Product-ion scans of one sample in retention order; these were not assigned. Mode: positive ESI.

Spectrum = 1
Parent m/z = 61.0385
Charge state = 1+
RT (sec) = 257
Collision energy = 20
(43.5926, 100)
(49.3742, 100)
(57.6651, 100)
(58.3078, 100)

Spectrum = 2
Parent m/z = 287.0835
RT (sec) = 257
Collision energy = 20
(43.0166, 100)
(47.0520, 12)
(90.0846, 12)
(91.0625, 44)
(123.0729, 37)
(123.9849, 12)
(163.8103, 12)
(171.0859, 29)
(184.8560, 12)
(185.0894, 51)
(209.0874, 51)
(214.2317, 12)
(226.9710, 42)
(264.1311, 18)
(271.0668, 49)

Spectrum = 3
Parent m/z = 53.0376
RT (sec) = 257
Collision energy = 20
(53.0380, 100)

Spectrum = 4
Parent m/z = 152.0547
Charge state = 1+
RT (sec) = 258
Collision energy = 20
(44.9742, 13)
(55.0284, 100)
(135.0257, 65)
(149.0666, 13)

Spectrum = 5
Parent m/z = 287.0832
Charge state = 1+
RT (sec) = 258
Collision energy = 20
(69.0337, 70)
(74.0571, 71)
(80.9614, 14)
(84.0813, 64)
(100.9284, 35)
(110.0707, 100)
(133.0736, 26)
(177.0714, 70)
(253.0254, 44)

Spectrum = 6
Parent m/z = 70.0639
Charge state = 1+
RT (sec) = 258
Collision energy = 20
(41.0381, 100)
(41.2587, 23)
(42.5395, 23)
(54.0310, 41)
(63.5689, 23)
(64.3974, 23)
(67.7664, 23)

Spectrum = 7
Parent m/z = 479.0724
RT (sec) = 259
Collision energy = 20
(56.0195, 33)
(96.9536, 7)
(98.0337, 7)
(111.9769, 7)
(112.9170, 7)
(121.0624, 78)
(130.0568, 15)
(137.0790, 33)
(138.9547, 7)
(147.0438, 18)
(153.0998, 34)
(158.9545, 7)
(169.9069, 7)
(170.1139, 7)
(171.8896, 7)
(174.2053, 7)
(175.0818, 35)
(183.2005, 13)
(184.0512, 10)
(192.2191, 7)
(199.0779, 40)
(201.0206, 31)
(203.0793, 74)
(218.0442, 100)
(223.1284, 7)
(229.7363, 7)
(267.9732, 29)
(291.9001, 7)
(316.9490, 41)
(327.9723, 7)
(347.1100, 18)
(358.8372, 25)
(388.7575, 7)
(423.3928, 8)
(436.1324, 7)
(470.4526, 7)

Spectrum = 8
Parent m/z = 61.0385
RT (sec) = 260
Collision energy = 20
(54.4575, 100)

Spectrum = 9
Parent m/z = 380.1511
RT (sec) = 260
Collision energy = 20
(44.0472, 25)
(48.9994, 4)
(93.0686, 31)
(108.0417, 23)
(120.0797, 17)
(123.0468, 19)
(136.0723, 61)
(156.0609, 21)
(156.9692, 15)
(157.9757, 15)
(158.0604, 28)
(159.0890, 33)
(165.0521, 79)
(171.0854, 80)
(172.0873, 14)
(174.0791, 20)
(175.0823, 14)
(176.0879, 21)
(182.0781, 100)
(183.0822, 58)
(186.0885, 19)
(189.0834, 23)
(197.7894, 4)
(199.0849, 17)
(203.0786, 24)
(203.1123, 23)
(203.8839, 9)
(206.1180, 4)
(216.0262, 8)
(223.0699, 13)
(225.0030, 15)
(270.0479, 4)
(281.1281, 20)
(296.0154, 23)
(300.1422, 12)
(321.0240, 14)

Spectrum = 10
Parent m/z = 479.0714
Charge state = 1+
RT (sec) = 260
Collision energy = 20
(51.0627, 9)
(62.9589, 9)
(63.8901, 9)
(85.8775, 9)
(105.9336, 9)
(116.0698, 29)
(119.0476, 74)
(121.0632, 100)
(130.0618, 48)
(139.0381, 46)
(157.0727, 62)
(165.0500, 32)
(175.0843, 31)
(182.0841, 11)
(185.0525, 29)
(195.9859, 43)
(201.0201, 52)
(218.0456, 66)
(221.0897, 78)
(234.0565, 31)
(260.0887, 20)
(299.1329, 9)
(308.9715, 9)
(385.3747, 9)
(403.2288, 24)
(474.1074, 9)

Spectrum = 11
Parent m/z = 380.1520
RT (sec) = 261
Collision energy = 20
(51.9538, 5)
(62.0590, 20)
(77.9785, 5)
(90.0160, 5)
(91.0525, 20)
(93.9075, 5)
(116.0922, 5)
(119.0489, 32)
(123.0429, 29)
(130.0625, 25)
(136.0737, 100)
(152.0520, 5)
(156.0613, 18)
(157.0736, 24)
(165.0517, 68)
(166.0524, 34)
(172.0818, 23)
(172.8274, 7)
(178.0874, 18)
(182.0784, 79)
(183.0040, 14)
(183.2121, 8)
(186.0519, 21)
(201.0185, 27)
(203.0804, 22)
(205.0500, 24)
(216.0483, 29)
(262.0370, 10)
(267.9986, 32)
(350.1152, 23)

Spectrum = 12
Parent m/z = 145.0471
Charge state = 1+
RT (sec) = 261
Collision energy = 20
(51.4385, 17)
(57.0318, 100)
(63.8625, 17)
(80.3756, 17)
(100.4890, 17)
(121.6266, 17)
(145.0487, 77)

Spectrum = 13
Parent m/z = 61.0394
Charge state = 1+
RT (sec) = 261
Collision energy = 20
(43.1868, 100)
(50.4714, 100)
(52.3988, 100)
(56.7829, 100)

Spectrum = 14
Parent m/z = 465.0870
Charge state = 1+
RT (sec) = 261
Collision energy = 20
(92.1128, 8)
(95.0195, 8)
(128.1211, 8)
(131.0337, 8)
(136.0738, 100)
(146.9725, 40)
(148.0325, 45)
(165.0479, 27)
(195.9546, 8)
(199.9953, 36)
(204.0607, 34)
(221.0881, 50)
(259.9421, 8)
(264.0290, 19)
(267.1937, 8)
(283.0313, 42)
(292.8461, 8)
(300.1264, 24)
(323.6883, 8)
(364.0492, 8)
(368.2989, 8)
(373.2048, 38)
(383.2240, 8)
(402.0617, 8)
(408.4371, 8)
(414.7635, 8)
(415.0388, 8)

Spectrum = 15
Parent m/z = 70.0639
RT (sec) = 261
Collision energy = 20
(41.0250, 100)
(59.5057, 16)
(60.0891, 16)
(68.0503, 98)
(70.0624, 60)

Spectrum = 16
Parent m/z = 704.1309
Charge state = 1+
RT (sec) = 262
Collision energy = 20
(44.9407, 100)
(54.9271, 13)
(77.0680, 13)
(88.0998, 13)
(113.8777, 13)
(152.9876, 13)
(158.9387, 13)
(172.0896, 83)
(175.0840, 46)
(182.0773, 90)
(227.8747, 13)
(228.1049, 13)
(233.1795, 51)
(238.0387, 69)
(249.8252, 13)
(256.1448, 13)
(260.0514, 76)
(262.0365, 71)
(262.2379, 13)
(306.0009, 37)
(306.1242, 13)
(309.0594, 50)
(326.8404, 13)
(338.8777, 13)
(373.7088, 13)
(387.1471, 41)
(394.3900, 13)
(412.1811, 13)
(418.2309, 13)
(422.0420, 13)
(428.8987, 13)
(447.1517, 24)
(461.9726, 43)
(465.0848, 50)
(523.0615, 41)
(525.0645, 53)

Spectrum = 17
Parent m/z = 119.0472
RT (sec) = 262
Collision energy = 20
(91.0510, 100)
(93.7613, 15)
(116.0160, 15)

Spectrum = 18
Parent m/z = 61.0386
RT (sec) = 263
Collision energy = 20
(54.5967, 100)

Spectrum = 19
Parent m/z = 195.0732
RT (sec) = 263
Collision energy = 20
(40.1357, 15)
(40.4050, 15)
(45.0323, 92)
(47.4279, 15)
(52.2965, 16)
(54.0812, 15)
(55.7913, 15)
(56.7285, 15)
(64.8358, 15)
(68.9388, 67)
(70.0676, 74)
(71.0685, 49)
(74.3886, 15)
(88.1028, 15)
(124.1111, 87)
(149.0377, 100)
(176.0816, 72)
(178.0828, 46)

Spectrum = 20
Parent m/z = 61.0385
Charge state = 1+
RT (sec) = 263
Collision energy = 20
(41.4690, 100)
(48.1581, 100)
(53.4508, 100)

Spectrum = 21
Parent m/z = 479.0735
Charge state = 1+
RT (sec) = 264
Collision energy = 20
(60.0793, 7)
(119.0301, 7)
(121.0628, 100)
(130.0648, 46)
(133.0821, 57)
(136.0728, 60)
(138.0919, 36)
(157.0738, 23)
(165.0532, 31)
(177.1008, 7)
(182.0773, 56)
(182.0877, 29)
(201.0174, 71)
(202.0205, 8)
(216.0301, 28)
(218.0454, 48)
(219.0464, 27)
(221.0857, 21)
(262.0315, 21)
(262.8849, 28)
(277.6948, 7)
(299.3640, 7)
(300.3221, 7)
(330.9850, 7)
(331.0594, 29)
(332.2443, 7)
(347.6924, 7)
(370.3135, 7)
(400.0441, 7)
(432.8562, 7)
(461.1716, 33)
(464.1534, 7)
(466.9546, 7)
(477.0688, 7)

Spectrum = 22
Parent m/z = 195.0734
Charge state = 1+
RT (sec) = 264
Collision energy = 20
(45.0360, 100)
(55.0555, 35)
(68.0876, 8)
(70.0628, 50)
(84.0781, 8)
(88.9930, 8)
(89.0373, 50)
(114.8559, 8)
(125.0686, 50)
(132.0810, 40)
(133.0498, 35)
(148.9592, 8)
(150.0889, 60)
(186.0203, 8)
(191.9446, 8)

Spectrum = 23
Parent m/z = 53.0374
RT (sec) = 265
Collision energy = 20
(43.6840, 100)
(46.0163, 100)
(46.5488, 100)
(48.0862, 100)

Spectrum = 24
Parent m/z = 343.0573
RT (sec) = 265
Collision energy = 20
(55.0526, 10)
(58.0647, 12)
(70.0656, 12)
(71.0132, 10)
(109.0508, 33)
(110.0585, 20)
(122.0564, 8)
(124.0741, 13)
(125.0668, 16)
(132.0633, 12)
(147.1038, 12)
(147.7759, 7)
(148.1160, 9)
(148.1562, 6)
(148.6369, 9)
(150.0909, 14)
(151.1639, 13)
(156.0472, 10)
(156.0616, 21)
(160.0427, 13)
(160.0925, 12)
(166.0845, 100)
(167.0303, 12)
(168.0993, 37)
(169.1045, 25)
(193.0464, 9)
(199.0780, 23)
(204.0609, 8)
(213.0214, 8)
(233.0287, 15)
(249.7950, 24)
(269.1496, 19)
(284.0052, 11)
(284.0181, 7)
(296.1288, 15)
(297.1277, 11)

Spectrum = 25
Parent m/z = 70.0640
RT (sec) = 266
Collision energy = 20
(40.7514, 21)
(47.8423, 21)
(50.2283, 21)
(51.7003, 21)
(56.7664, 21)
(65.1831, 21)
(68.0488, 100)
(70.0638, 69)

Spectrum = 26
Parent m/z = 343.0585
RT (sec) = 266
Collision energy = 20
(44.0482, 14)
(56.0488, 14)
(58.0636, 10)
(73.0274, 10)
(84.0784, 20)
(86.0599, 14)
(93.0441, 12)
(107.0740, 20)
(109.0505, 21)
(110.0563, 16)
(110.0676, 18)
(116.0466, 12)
(120.0457, 23)
(124.0355, 12)
(128.0590, 12)
(132.0647, 15)
(133.0869, 12)
(148.1113, 23)
(149.0400, 18)
(150.0909, 13)
(151.0513, 19)
(152.0692, 13)
(156.0762, 12)
(160.0948, 25)
(166.0825, 100)
(168.1009, 72)
(169.1044, 14)
(171.0867, 11)
(174.0848, 9)
(182.1249, 11)
(231.1319, 14)
(284.0132, 12)
(323.0782, 10)
(327.1477, 16)
(332.0299, 10)
(343.0624, 16)

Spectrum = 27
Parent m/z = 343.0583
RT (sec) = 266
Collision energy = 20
(44.0475, 21)
(45.0327, 33)
(62.0590, 21)
(69.0534, 21)
(70.0627, 21)
(72.0801, 31)
(84.0794, 26)
(86.0608, 20)
(109.0506, 28)
(110.0691, 42)
(112.0583, 23)
(122.0966, 23)
(133.0712, 20)
(144.0421, 14)
(146.0194, 23)
(146.0600, 22)
(148.0394, 15)
(148.0757, 12)
(156.0744, 31)
(164.1162, 22)
(166.0458, 29)
(166.0835, 100)
(167.0255, 42)
(168.0983, 80)
(177.0709, 13)
(178.0497, 18)
(184.3860, 18)
(200.0221, 10)
(204.0607, 41)
(211.1396, 40)
(212.1429, 24)
(224.1012, 22)
(284.0175, 20)
(285.5839, 14)
(343.0631, 23)

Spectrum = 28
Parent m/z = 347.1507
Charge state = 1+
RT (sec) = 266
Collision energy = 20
(58.9324, 15)
(69.0331, 32)
(70.0282, 62)
(75.0639, 15)
(88.0365, 92)
(110.0210, 83)
(127.0984, 32)
(142.1747, 15)
(158.0879, 70)
(168.9598, 58)
(169.0293, 73)
(173.0543, 65)
(173.0905, 53)
(175.1125, 98)
(185.0887, 43)
(196.7783, 15)
(202.9195, 15)
(212.1892, 15)
(225.0694, 67)
(226.1195, 100)
(230.0788, 45)
(230.9574, 50)
(239.2331, 53)
(267.8312, 15)
(269.0237, 65)
(285.1252, 43)
(305.1570, 15)
(312.1874, 63)
(324.0674, 15)

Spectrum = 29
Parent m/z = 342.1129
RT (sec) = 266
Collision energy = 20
(44.0484, 38)
(44.0596, 34)
(45.0331, 21)
(56.0498, 47)
(57.0523, 24)
(70.0656, 24)
(98.9825, 25)
(100.4088, 32)
(109.0510, 35)
(116.0699, 29)
(117.0559, 20)
(122.0584, 44)
(130.0851, 24)
(137.0938, 27)
(148.0394, 21)
(148.0724, 32)
(156.0766, 47)
(160.0404, 40)
(162.1273, 20)
(164.0356, 20)
(166.0307, 30)
(166.0848, 100)
(167.0298, 38)
(167.0877, 20)
(168.1006, 41)
(179.0553, 29)
(183.0785, 19)
(191.0548, 29)
(194.0229, 17)
(211.1391, 32)
(283.2778, 21)
(284.0192, 18)
(297.1223, 17)
(297.1841, 36)
(309.6785, 31)
(312.1490, 17)

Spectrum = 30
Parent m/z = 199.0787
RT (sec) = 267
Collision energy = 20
(41.5176, 5)
(42.0334, 42)
(42.0399, 21)
(42.0693, 5)
(43.0174, 21)
(43.0297, 31)
(45.0324, 36)
(49.9080, 5)
(51.0222, 23)
(53.0380, 53)
(55.9792, 24)
(58.0511, 32)
(58.3210, 5)
(70.0491, 19)
(77.9286, 5)
(86.8679, 5)
(87.0410, 10)
(87.9361, 5)
(92.6808, 5)
(95.5504, 5)
(119.0453, 17)
(121.0637, 79)
(152.0796, 17)
(156.0633, 100)
(166.3304, 5)
(171.0832, 29)
(181.0465, 9)

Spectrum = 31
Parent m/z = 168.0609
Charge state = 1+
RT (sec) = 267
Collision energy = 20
(41.0872, 33)
(44.0146, 100)
(68.1369, 33)
(79.4847, 33)
(120.2697, 33)
(124.9774, 33)
(143.0004, 33)

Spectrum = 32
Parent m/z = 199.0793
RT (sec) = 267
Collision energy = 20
(43.0289, 61)
(43.6056, 10)
(44.0493, 56)
(51.8179, 7)
(53.0132, 61)
(53.0379, 73)
(54.8293, 7)
(55.0284, 36)
(56.0367, 25)
(68.2537, 7)
(70.0628, 49)
(80.0377, 7)
(84.2569, 7)
(113.0338, 54)
(123.1022, 32)
(139.0340, 19)
(155.0517, 53)
(156.0613, 100)
(157.0672, 28)
(171.0808, 28)
(171.0902, 31)
(172.0954, 45)
(181.1287, 34)
(182.1579, 39)

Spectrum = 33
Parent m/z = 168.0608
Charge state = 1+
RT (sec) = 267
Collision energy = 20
(52.0263, 14)
(81.0328, 50)
(108.0814, 100)
(149.8313, 14)
(160.9263, 14)
(162.1889, 14)
(168.0602, 80)

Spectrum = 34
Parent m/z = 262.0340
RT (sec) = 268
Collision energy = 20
(85.0270, 9)
(86.0309, 4)
(91.0528, 9)
(118.0633, 7)
(119.0472, 16)
(123.0415, 8)
(136.0732, 100)
(137.0762, 7)
(165.0512, 6)
(199.0019, 5)
(216.0288, 59)
(217.0327, 7)

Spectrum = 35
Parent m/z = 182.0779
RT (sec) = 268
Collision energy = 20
(41.0384, 76)
(42.0327, 97)
(43.0545, 45)
(51.0220, 82)
(53.0370, 48)
(56.0500, 37)
(66.7533, 20)
(69.0508, 31)
(72.1407, 8)
(80.0477, 31)
(81.0678, 32)
(89.7418, 8)
(91.0523, 45)
(95.0591, 36)
(112.0852, 100)
(122.0569, 47)
(122.0707, 8)
(124.7948, 8)
(136.0721, 25)
(147.0405, 8)

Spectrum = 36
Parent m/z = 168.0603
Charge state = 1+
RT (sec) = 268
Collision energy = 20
(42.0405, 76)
(44.0515, 100)
(95.0346, 80)
(114.0253, 18)
(151.0574, 42)
(155.0826, 18)

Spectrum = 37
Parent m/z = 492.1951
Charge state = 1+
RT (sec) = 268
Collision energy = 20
(44.0473, 39)
(45.0415, 32)
(84.0794, 47)
(132.0616, 34)
(135.0988, 28)
(136.0725, 31)
(143.0777, 31)
(152.0710, 23)
(162.1269, 26)
(163.1285, 64)
(165.0540, 35)
(166.0954, 26)
(172.0896, 28)
(173.1248, 42)
(174.1284, 21)
(187.0769, 32)
(188.0908, 21)
(209.0169, 29)
(218.0513, 21)
(223.1375, 52)
(234.0440, 25)
(234.1063, 24)
(240.0822, 27)
(242.8832, 18)
(255.2244, 27)
(260.0555, 21)
(276.1416, 27)
(332.0695, 21)
(335.1550, 25)
(353.1656, 86)
(354.1684, 62)
(359.1782, 28)
(371.0552, 33)
(371.1749, 100)
(431.2227, 18)
(478.0551, 33)

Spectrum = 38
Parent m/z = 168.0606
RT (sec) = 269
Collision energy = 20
(43.6237, 10)
(45.0322, 10)
(47.1189, 10)
(47.5297, 10)
(57.6460, 10)
(59.7545, 10)
(71.0466, 100)
(76.1134, 10)
(85.5981, 10)
(105.3391, 10)
(109.1608, 10)
(153.0692, 10)
(153.1393, 10)
(156.4754, 10)

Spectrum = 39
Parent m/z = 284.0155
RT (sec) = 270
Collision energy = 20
(42.0406, 8)
(45.0338, 27)
(51.0222, 29)
(55.0542, 8)
(60.0425, 14)
(71.0679, 23)
(83.0491, 13)
(110.0699, 22)
(119.0486, 9)
(121.0633, 7)
(125.0223, 7)
(127.0858, 9)
(135.0307, 7)
(136.0735, 15)
(152.0541, 100)
(152.6516, 7)
(156.0749, 10)
(164.1005, 11)
(182.0817, 5)
(187.0350, 5)
(190.0939, 10)
(191.9687, 10)
(204.0604, 17)
(225.1192, 13)
(245.0685, 11)
(266.1305, 9)
(266.1563, 9)
(267.1494, 10)

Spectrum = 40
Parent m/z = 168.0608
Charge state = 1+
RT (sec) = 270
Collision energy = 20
(54.0332, 100)
(92.9988, 15)
(104.8557, 15)
(152.1179, 15)
(153.1704, 15)

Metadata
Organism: Homo sapiens
Acquired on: Bruker TIMS tof MS
Preparation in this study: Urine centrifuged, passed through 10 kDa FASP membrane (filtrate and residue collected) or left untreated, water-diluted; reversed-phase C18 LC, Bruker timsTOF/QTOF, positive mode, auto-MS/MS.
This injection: extract: FASP filtrate; material: urine; factor: Metabolite peak Area; sample source: Urine
Title: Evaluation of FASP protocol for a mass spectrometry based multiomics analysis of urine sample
